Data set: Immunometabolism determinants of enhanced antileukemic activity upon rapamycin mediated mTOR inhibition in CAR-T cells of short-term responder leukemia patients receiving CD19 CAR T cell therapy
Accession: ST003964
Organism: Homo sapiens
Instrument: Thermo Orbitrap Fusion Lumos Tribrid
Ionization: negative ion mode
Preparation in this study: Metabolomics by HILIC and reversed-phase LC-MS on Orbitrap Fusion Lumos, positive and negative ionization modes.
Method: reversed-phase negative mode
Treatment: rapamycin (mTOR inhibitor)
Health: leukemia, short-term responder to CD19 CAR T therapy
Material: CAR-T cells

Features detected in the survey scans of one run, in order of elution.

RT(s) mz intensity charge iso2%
823 575.053 3.2e5 - -
823 627.028 2.9e5 - -
823 579.008 2.7e5 - -
823 503.053 2.3e5 - -
823 597.056 2.0e5 - -
823 188.998 2.0e5 - -
824 509.024 6.0e5 - -
824 531.027 5.9e5 - -
824 567.027 5.0e5 - -
824 299.223 5.0e5 - -
824 507.046 2.8e5 - -
824 536.998 2.4e5 - -
824 493.030 5.4e5 - -
824 414.983 2.5e5 - -
825 277.144 4.3e5 - -
825 492.993 3.2e5 - -
825 452.998 7.2e5 - -
825 507.008 5.6e5 - -
825 495.046 4.0e5 - -
825 609.038 2.3e5 - -
825 218.988 2.2e5 - -
825 530.989 2.0e5 - -
826 282.098 3.3e5 - -
826 577.050 2.0e5 - -
826 457.011 7.2e5 - -
826 511.020 6.5e5 - -
826 521.024 5.2e5 - -
826 505.031 4.4e5 - -
826 557.043 2.4e5 - -
826 603.047 2.4e5 - -
826 519.046 2.2e5 - -
826 474.983 1.9e5 - -
826 748.569 1.9e5 - -
827 499.020 6.6e5 - -
827 541.030 5.0e5 - -
827 444.993 4.9e5 - -
827 563.033 4.9e5 - -
827 315.254 4.8e5 - -
827 545.043 4.0e5 - -
827 516.992 2.5e5 - -
827 509.061 2.1e5 - -
827 615.008 1.8e5 - -
828 483.027 5.0e5 - -
828 543.027 4.8e5 - -
828 524.999 3.8e5 - -
828 623.034 2.8e5 - -
828 625.050 2.5e5 - -
828 166.994 2.5e5 - -
828 639.028 2.2e5 - -
828 491.015 6.3e5 - -
828 487.040 3.0e5 - -
828 497.043 3.0e5 - -
828 547.040 2.8e5 - -
828 537.037 2.8e5 - -
829 499.040 4.7e5 - -
829 470.989 4.0e5 - -
829 283.191 4.0e5 - -
829 589.031 3.5e5 - -
829 535.040 3.3e5 - -
829 250.995 2.2e5 - -
829 659.036 2.1e5 - -
829 469.011 7.1e5 - -
829 509.005 5.4e5 - -
829 513.036 5.0e5 - -
829 561.017 4.7e5 - -
829 515.033 4.5e5 - -
829 484.986 2.3e5 - -
829 597.056 2.3e5 - -
829 542.989 1.9e5 - -
829 491.052 1.9e5 - -
830 517.011 6.2e5 - -
830 523.021 4.8e5 - -
830 523.040 3.8e5 - -
830 575.034 3.4e5 - -
830 686.331 2.8e5 - -
830 560.998 2.6e5 - -
830 555.046 2.5e5 - -
830 428.980 2.0e5 - -
830 349.029 1.8e5 - -
831 497.005 6.7e5 - -
831 475.002 4.7e5 - -
831 585.018 4.6e5 - -
831 275.165 4.3e5 - -
831 525.055 3.1e5 - -
831 607.021 3.0e5 - -
831 609.017 2.9e5 - -
831 527.052 2.8e5 - -
831 599.034 3.6e5 - -
831 390.982 2.8e5 - -
831 569.043 2.2e5 - -
831 402.983 2.0e5 - -
832 529.011 6.3e5 - -
832 501.018 5.6e5 - -
832 547.058 3.1e5 - -
832 445.048 2.0e5 - -
832 662.331 6.8e5 1 -
832 145.051 2.2e5 - -
832 194.924 2.2e5 - -
832 631.020 2.0e5 - -
833 627.028 2.0e5 - -
